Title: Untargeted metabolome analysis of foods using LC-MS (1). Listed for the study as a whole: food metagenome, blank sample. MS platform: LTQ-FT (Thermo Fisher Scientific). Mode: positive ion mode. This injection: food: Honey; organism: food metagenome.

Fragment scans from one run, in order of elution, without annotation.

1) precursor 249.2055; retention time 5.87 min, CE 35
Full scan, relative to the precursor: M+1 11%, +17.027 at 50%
strong (>30%): 172.9667
medium (5-30%): 114.9602 174.9865 203.0292 230.9785
weak (<5%): 127.1034 133.1157

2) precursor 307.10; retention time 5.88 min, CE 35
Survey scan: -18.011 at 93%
strong (>30%): 261.0890 271.0349 289.1197
medium (5-30%): 145.0059 229.0530 241.0869 246.8929 252.8931
weak (<5%): 135.0603 161.1791 183.0948 211.2421 258.8343 278.8620

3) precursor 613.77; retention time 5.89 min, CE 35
strong (>30%): 485.4805 539.6755 572.2589 599.4623 605.2180
medium (5-30%): 564.8312

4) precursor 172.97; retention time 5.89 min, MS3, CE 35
strong (>30%): 58.9158 114.5006 115.2332 116.9039

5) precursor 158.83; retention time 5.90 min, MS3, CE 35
strong (>30%): 96.8129
medium (5-30%): 114.8836
weak (<5%): 117.8942

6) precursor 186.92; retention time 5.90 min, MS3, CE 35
strong (>30%): 114.8386 124.8797 145.8766
medium (5-30%): 96.9666 142.8784 163.8759

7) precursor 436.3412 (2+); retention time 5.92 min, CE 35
strong (>30%): 391.1158
medium (5-30%): 342.4355 390.3810 418.6386 427.6256 506.2914
weak (<5%): 148.8550 274.2069 419.2903

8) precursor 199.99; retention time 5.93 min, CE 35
strong (>30%): 158.9040
weak (<5%): 182.0796 191.0460

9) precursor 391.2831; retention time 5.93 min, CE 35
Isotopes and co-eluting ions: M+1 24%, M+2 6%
strong (>30%): 148.9979 150.0364 279.9540
medium (5-30%): 167.0277 278.8976 289.2615 316.8576 351.8521 374.0902 382.8896
weak (<5%): 168.0474 307.2201

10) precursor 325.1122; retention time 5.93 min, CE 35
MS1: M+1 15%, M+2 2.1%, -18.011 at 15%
strong (>30%): 269.2073
medium (5-30%): 215.2164 268.0805 270.1193 284.9889 289.8139 308.1547
weak (<5%): 162.8630 212.2523 214.2329 272.1821

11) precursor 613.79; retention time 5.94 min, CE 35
strong (>30%): 357.2075 515.4201 566.8442 568.2116 596.9631

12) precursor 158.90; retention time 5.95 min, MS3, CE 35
strong (>30%): 96.7937 114.8568
weak (<5%): 128.9781

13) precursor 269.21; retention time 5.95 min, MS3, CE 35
strong (>30%): 212.2160 213.2000

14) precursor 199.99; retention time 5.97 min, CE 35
strong (>30%): 158.8822

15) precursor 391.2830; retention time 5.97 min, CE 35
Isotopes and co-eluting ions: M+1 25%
strong (>30%): 148.9097
medium (5-30%): 163.2043 259.8574 261.2292 279.2247 284.1584 306.1649 318.2920 322.0077
weak (<5%): 167.0444

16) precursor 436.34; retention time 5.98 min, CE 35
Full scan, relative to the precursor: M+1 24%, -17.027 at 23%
strong (>30%): 390.9969
medium (5-30%): 426.6824
weak (<5%): 148.9864 369.8382 394.8279

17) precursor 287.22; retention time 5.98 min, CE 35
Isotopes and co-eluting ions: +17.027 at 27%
strong (>30%): 245.9547 269.1269
medium (5-30%): 109.1074 111.1139 125.0710 163.0727 185.0562 193.1176 203.1481 219.0728 220.8811 223.0156 225.0268 240.9534 251.2313 257.0225 258.8210 264.1177

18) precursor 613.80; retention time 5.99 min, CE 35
strong (>30%): 200.9207 585.4005
medium (5-30%): 396.8637

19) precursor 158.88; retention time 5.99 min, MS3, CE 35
strong (>30%): 96.9156
medium (5-30%): 114.8445
weak (<5%): 117.8816

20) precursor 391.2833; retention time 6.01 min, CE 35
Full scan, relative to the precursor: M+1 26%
strong (>30%): 149.0044 150.0735 278.9330 279.9926
medium (5-30%): 167.9619 260.8606 351.0348 364.2885 374.2278 375.1739
weak (<5%): 257.8199 331.9118 333.0393 348.8559

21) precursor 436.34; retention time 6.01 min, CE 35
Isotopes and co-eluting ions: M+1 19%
strong (>30%): 391.0423
medium (5-30%): 279.3288
weak (<5%): 173.9139 394.9276 417.9052

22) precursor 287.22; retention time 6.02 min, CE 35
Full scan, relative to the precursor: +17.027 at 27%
strong (>30%): 269.2811
medium (5-30%): 97.0697 126.9257 139.9641 195.2307 199.1178 202.9988 221.0831 224.8189 230.8326 241.1654 245.1935 245.9823

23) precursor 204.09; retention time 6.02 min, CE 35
strong (>30%): 113.9459 162.8658 167.9862 185.9971
medium (5-30%): 95.8959 125.9799 138.0126 144.0890 144.9297 150.0143 156.0485 187.1041
weak (<5%): 60.0915 83.8978 157.9929 160.0978 176.0917 181.0149

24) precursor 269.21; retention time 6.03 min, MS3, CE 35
strong (>30%): 212.0095 213.0895
medium (5-30%): 253.1445

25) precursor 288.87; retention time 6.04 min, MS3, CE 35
strong (>30%): 98.9068 224.6819 235.1065 243.3826 271.1724
medium (5-30%): 163.0924

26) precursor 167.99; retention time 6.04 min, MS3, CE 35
strong (>30%): 110.0504 126.0912 150.0322
medium (5-30%): 126.8576 138.0957

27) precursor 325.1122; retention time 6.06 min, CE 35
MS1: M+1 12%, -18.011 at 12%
strong (>30%): 268.1571 269.2484 289.0536
medium (5-30%): 162.8685 271.0157 307.2642
weak (<5%): 144.9610 212.2116 229.0385 253.0652

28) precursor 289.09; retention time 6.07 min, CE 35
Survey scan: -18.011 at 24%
strong (>30%): 126.9180 253.1660 270.9649
medium (5-30%): 124.8980 145.0006 199.0589 207.1898 220.0150 222.9606 224.9273 227.0903 229.1306 241.1014 242.9401 246.9519 261.1567 272.1816
weak (<5%): 175.2109

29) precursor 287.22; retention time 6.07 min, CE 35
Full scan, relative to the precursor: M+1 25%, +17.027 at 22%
strong (>30%): 245.9331 269.3043
medium (5-30%): 124.9190 166.9323 174.8172 191.2209 198.9240 200.1311 215.1669 217.8266 220.7739 222.8367 225.9447 241.1494 243.0057 250.9947 257.1368 275.3448

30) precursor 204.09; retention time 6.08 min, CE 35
strong (>30%): 113.9242 126.0887 137.9087 162.9056 168.0157 186.1346
medium (5-30%): 127.0037 144.1602 155.9720 187.1307
weak (<5%): 60.0441 96.0528 144.9462 161.9886

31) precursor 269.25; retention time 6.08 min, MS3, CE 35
strong (>30%): 213.1618
medium (5-30%): 212.1937 253.1041
weak (<5%): 185.2494

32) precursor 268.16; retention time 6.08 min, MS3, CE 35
strong (>30%): 212.1304
medium (5-30%): 252.1826
weak (<5%): 184.1247 197.4058 213.0391

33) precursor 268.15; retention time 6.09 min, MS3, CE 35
strong (>30%): 212.0489
weak (<5%): 252.1346

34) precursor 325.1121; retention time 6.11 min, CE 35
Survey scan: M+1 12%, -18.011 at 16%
strong (>30%): 268.1360 269.1701 289.0021
medium (5-30%): 162.9007 258.9746 271.0037 288.2577 306.9846
weak (<5%): 144.8647 192.9473 199.1295 213.2311 240.8505 252.9241 258.0897

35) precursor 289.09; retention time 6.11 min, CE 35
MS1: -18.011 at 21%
strong (>30%): 126.8617 252.9553 271.0065
medium (5-30%): 124.9525 144.8283 171.1355 180.9563 193.0020 200.1866 208.1819 216.8325 223.1512 240.9883 243.0440 247.1135 247.9259 261.0188 280.1184

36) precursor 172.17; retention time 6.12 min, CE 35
strong (>30%): 130.8471
medium (5-30%): 111.8918 151.1185 153.9520 154.8348
weak (<5%): 113.0406

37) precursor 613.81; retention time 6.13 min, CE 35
strong (>30%): 520.0197 596.3923 599.7859

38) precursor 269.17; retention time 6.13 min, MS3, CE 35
strong (>30%): 213.1480
medium (5-30%): 212.0906 253.5970
weak (<5%): 156.9122

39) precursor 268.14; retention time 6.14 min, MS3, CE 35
strong (>30%): 212.0598
weak (<5%): 252.1252

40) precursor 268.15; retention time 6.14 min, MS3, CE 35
strong (>30%): 212.1480
weak (<5%): 184.0643 252.1047

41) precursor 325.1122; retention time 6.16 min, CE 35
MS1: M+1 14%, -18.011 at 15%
strong (>30%): 268.1731 269.2477 288.9837
medium (5-30%): 271.0135
weak (<5%): 145.0020 162.9712 212.2033 252.8683 259.0979 307.0717

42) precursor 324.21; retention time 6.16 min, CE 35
strong (>30%): 268.1720
weak (<5%): 212.0413

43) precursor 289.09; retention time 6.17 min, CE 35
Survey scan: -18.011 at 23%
strong (>30%): 126.9189 253.0568 271.0715
medium (5-30%): 139.0273 145.1027 163.0511 205.1511 215.1711 223.0511 225.0774 240.9612 242.9447 248.0231 261.0573 280.0569
weak (<5%): 168.9683 198.9774 213.2043

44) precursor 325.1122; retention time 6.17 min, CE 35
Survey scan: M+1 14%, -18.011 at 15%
strong (>30%): 269.2097 270.2715 289.9064
medium (5-30%): 229.2480 233.0297 236.0328 260.1726 268.2952 272.1379 281.3273 295.7849 308.1503
weak (<5%): 152.0870 153.1934 167.1405 175.0355 193.7670 215.0559

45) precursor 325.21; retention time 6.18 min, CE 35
strong (>30%): 269.2773 288.9237
medium (5-30%): 144.8212 258.7919 268.2047 270.9429 288.2986 307.1801
weak (<5%): 116.8967 162.9553 222.9548 253.0740 260.9872

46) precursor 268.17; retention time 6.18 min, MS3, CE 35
strong (>30%): 212.1265
weak (<5%): 166.0959 184.0242 252.0942

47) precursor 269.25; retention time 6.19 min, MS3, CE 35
strong (>30%): 212.0943 213.1060
medium (5-30%): 253.2662
weak (<5%): 150.1316 184.0755 184.8632

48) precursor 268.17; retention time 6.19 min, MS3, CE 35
strong (>30%): 212.0349
medium (5-30%): 252.1366

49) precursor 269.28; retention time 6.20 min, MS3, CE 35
strong (>30%): 213.1555
medium (5-30%): 212.0712
weak (<5%): 197.2756 226.1064 253.2125

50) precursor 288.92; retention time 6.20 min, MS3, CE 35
strong (>30%): 252.7014

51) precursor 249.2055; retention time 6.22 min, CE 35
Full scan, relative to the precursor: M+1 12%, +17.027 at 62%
strong (>30%): 172.9635
medium (5-30%): 114.8388 116.9500 174.7829 230.9155
weak (<5%): 101.0407 203.0893

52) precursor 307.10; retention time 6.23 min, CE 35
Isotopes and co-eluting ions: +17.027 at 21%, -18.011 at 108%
strong (>30%): 145.0279 261.1490 271.1868 289.1967
medium (5-30%): 126.9289 162.9177 220.9846 222.8786 241.1600 243.2035 262.2966 266.0000 279.1303
weak (<5%): 180.8929 207.0378 234.8709 271.9949 285.0913

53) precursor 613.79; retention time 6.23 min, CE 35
strong (>30%): 333.3562 355.3848 496.7418 515.2750
medium (5-30%): 583.8557

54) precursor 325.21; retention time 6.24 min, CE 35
strong (>30%): 269.1805 288.9588
medium (5-30%): 162.9364 258.7401 268.1833 270.9145 288.1843
weak (<5%): 144.8353 193.0056 213.1401 216.9507 243.0265 246.7402 253.2620 306.9673

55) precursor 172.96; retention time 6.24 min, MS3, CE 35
strong (>30%): 114.9661 116.9206
medium (5-30%): 56.8005 58.7264

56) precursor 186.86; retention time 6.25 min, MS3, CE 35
strong (>30%): 114.9081 124.8833 145.8813
medium (5-30%): 96.9090 142.8677 163.8040
weak (<5%): 135.9335

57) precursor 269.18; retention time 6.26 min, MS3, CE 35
strong (>30%): 213.1654
medium (5-30%): 212.1251 253.1408

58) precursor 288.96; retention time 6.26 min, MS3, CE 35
strong (>30%): 135.0719 145.0893 183.0945 194.8748 210.4392 217.2241 226.8314 253.1752 271.1648

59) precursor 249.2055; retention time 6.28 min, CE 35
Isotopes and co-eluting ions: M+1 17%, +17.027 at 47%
strong (>30%): 114.9097 173.0489
medium (5-30%): 100.9371 117.0483 175.0695 230.9406
weak (<5%): 96.9308 133.0176 203.2033 207.8343 208.7763

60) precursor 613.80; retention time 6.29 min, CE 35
strong (>30%): 518.8675 541.9420 574.6413 585.3306
medium (5-30%): 261.2314 403.2595 572.0516

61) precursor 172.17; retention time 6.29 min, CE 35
strong (>30%): 130.9131
medium (5-30%): 112.9061 126.0344 130.0419 154.0709 155.0119
weak (<5%): 112.0966 144.1886

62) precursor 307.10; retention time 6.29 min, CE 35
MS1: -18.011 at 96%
strong (>30%): 145.0970 261.0864 271.1338 288.9989
medium (5-30%): 126.9471 163.0100 173.1244 217.1910 224.9001 229.1651 240.9729 243.1689 247.2088 253.3088 265.1508 265.9418 274.2231 283.8863

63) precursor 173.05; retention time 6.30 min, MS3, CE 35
strong (>30%): 116.7053
medium (5-30%): 58.8763

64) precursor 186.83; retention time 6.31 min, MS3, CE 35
strong (>30%): 124.8589 142.7275 145.9292
medium (5-30%): 96.9335 114.8620 163.9248
weak (<5%): 128.8595

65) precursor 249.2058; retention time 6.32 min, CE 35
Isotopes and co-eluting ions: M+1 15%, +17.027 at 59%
strong (>30%): 172.9053
medium (5-30%): 114.8410 231.0212
weak (<5%): 117.1187 175.0106 193.1598 203.0461

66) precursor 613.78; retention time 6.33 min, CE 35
strong (>30%): 474.2029 508.1862 567.1265 572.8694 583.8308 590.4598 594.4691
medium (5-30%): 523.6703 561.8155

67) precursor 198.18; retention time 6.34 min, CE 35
strong (>30%): 68.9813 81.0360 82.8799 97.0229 114.0168 157.0055 179.8264
medium (5-30%): 66.9935 84.9521 106.9573 108.9744 110.9610 121.0625 124.1095 128.1618 138.8596 155.9458 162.9779

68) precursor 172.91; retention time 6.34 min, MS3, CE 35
strong (>30%): 58.9435 116.9490

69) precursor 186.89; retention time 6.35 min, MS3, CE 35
strong (>30%): 114.8402 124.9149 145.8901
medium (5-30%): 96.7978 142.9988 163.8869
weak (<5%): 169.0262

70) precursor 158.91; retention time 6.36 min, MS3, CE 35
strong (>30%): 96.7952
medium (5-30%): 114.8517
weak (<5%): 116.8857

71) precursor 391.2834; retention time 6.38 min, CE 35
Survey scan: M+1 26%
strong (>30%): 148.9672 150.1671 278.9827 280.1385
medium (5-30%): 166.9802 167.8694 173.0767 301.8495 345.7978 351.1049 359.8721 368.7713 371.0210 374.1522 375.1105 383.0434
weak (<5%): 290.2801 332.1504

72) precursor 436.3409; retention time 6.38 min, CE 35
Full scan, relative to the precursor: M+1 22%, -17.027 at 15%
strong (>30%): 391.2191
medium (5-30%): 395.4650
weak (<5%): 259.7559 379.0096

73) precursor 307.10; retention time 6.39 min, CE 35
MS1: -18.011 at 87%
strong (>30%): 271.0306 289.0246
medium (5-30%): 144.9799 163.0615 211.0680 229.1271 241.0430 243.0579 245.2228 253.1565 259.1010 260.8342 287.0121 298.7263
weak (<5%): 181.0538 203.2251 224.1738 265.9996

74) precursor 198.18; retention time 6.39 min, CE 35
strong (>30%): 82.9902 95.0619 97.0064 121.1305 124.9927 156.9424 163.0521 180.0424
medium (5-30%): 72.0582 81.9987 93.0349 99.0077 100.0107 106.9964 128.1293 139.1539 144.9083 155.1749
